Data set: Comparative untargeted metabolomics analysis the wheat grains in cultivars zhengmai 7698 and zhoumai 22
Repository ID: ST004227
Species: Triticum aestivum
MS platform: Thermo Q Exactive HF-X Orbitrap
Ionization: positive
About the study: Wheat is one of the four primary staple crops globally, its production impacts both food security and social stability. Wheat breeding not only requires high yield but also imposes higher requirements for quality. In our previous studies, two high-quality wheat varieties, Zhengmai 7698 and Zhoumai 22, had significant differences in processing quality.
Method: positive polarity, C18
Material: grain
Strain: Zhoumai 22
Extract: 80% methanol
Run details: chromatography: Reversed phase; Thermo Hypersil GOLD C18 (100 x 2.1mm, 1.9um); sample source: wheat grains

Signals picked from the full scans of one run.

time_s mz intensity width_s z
591 283.2436 1.1e7 4 -
591 282.5233 9.5e6 4 -
591 304.5350 9.0e6 2 -
591 437.1926 5.0e6 4 -
591 304.1639 2.9e7 5 1
591 304.3630 2.8e7 8 -
591 1043.7030 2.2e7 4 1
591 209.1902 2.1e7 9 -
591 153.1274 1.9e7 8 -
591 304.3213 1.9e7 4 -
591 281.0177 1.1e7 10 -
591 283.5491 1.0e7 6 -
591 300.9602 9.8e6 3 -
591 105.0702 8.1e6 7 -
591 302.8489 7.5e6 6 -
591 271.2631 7.1e6 6 -
591 563.3072 6.2e6 5 -
591 400.3294 4.4e6 3 -
592 304.2123 2.6e7 4 -
592 723.1597 2.5e7 7 -
592 139.1117 2.0e7 8 -
592 125.0962 1.7e7 8 -
592 282.5774 1.6e7 5 -
592 107.0858 1.6e7 8 -
592 221.6375 1.4e7 3 -
592 109.0651 1.3e7 9 -
592 137.1325 1.2e7 5 -
592 282.0308 9.4e6 5 -
592 151.1482 9.0e6 5 -
592 241.2719 8.5e6 9 -
592 303.9833 7.3e6 4 -
592 467.3942 7.3e6 4 -
592 497.3242 7.2e6 3 -
592 179.1796 4.6e6 8 -
592 281.9849 2.7e7 6 -
592 109.1015 2.5e7 9 -
592 195.1746 2.1e7 8 -
592 303.9320 2.0e7 6 -
592 724.1629 2.0e7 7 -
592 223.2058 1.8e7 9 -
592 111.0807 1.7e7 9 -
592 185.1731 1.7e7 3 -
592 181.1588 1.7e7 10 -
592 394.3316 9.5e6 4 -
592 588.5436 7.7e6 4 -
592 165.1640 7.2e6 11 -
592 140.8848 6.6e6 8 -
592 140.8875 6.5e6 9 -
592 574.5353 2.7e7 4 2
592 167.1431 1.8e7 8 -
592 288.2873 9.7e6 14 -
593 221.6430 2.8e7 8 -
593 123.1169 1.6e7 9 -
593 198.2218 1.4e7 7 -
593 282.5687 1.2e7 7 -
593 205.1953 1.6e7 10 -
593 283.3178 1.2e7 5 -
593 723.6614 2.3e7 8 1
593 575.5373 1.4e7 7 -
593 498.3459 5.7e6 3 -
594 282.2133 2.0e7 7 -
594 520.3402 1.3e7 16 -
594 584.0293 1.1e7 4 -
594 283.3718 8.7e6 10 -
594 304.3169 2.2e7 2 -
594 698.5119 9.5e6 5 -
594 430.9137 8.7e6 6 -
594 320.2260 8.5e6 10 -
594 576.5067 7.2e6 4 -
594 504.3450 5.5e6 3 -
594 561.9271 4.8e6 4 -
594 282.3290 2.7e7 3 -
595 433.2326 1.3e7 8 -
595 352.2522 1.3e7 12 -
595 509.2746 4.9e6 2 -
595 467.3134 2.2e7 7 1
595 461.2037 1.9e7 4 -
595 304.5855 1.3e7 8 -
595 633.1503 9.5e6 5 -
595 349.2113 9.4e6 4 -
595 449.2664 8.4e6 6 -
595 567.5638 8.3e6 5 -
595 928.7748 7.5e6 7 1
595 485.2867 6.9e6 4 -
595 266.2476 6.3e6 4 -
596 538.5387 6.0e6 4 -
596 283.2674 1.8e7 4 -
596 283.1953 5.8e6 6 -
596 502.2059 5.6e6 10 -
596 178.1672 5.1e6 4 -
596 665.2266 4.6e6 2 -
596 467.2769 1.2e7 6 -
596 770.5017 6.8e6 6 -
596 445.3303 4.5e6 5 -
597 305.2850 2.5e7 11 -
597 221.6460 2.0e7 4 -
597 434.2190 1.5e7 6 -
597 282.2199 1.5e7 2 -
597 382.2799 8.4e6 7 -
597 794.6112 8.1e6 19 -
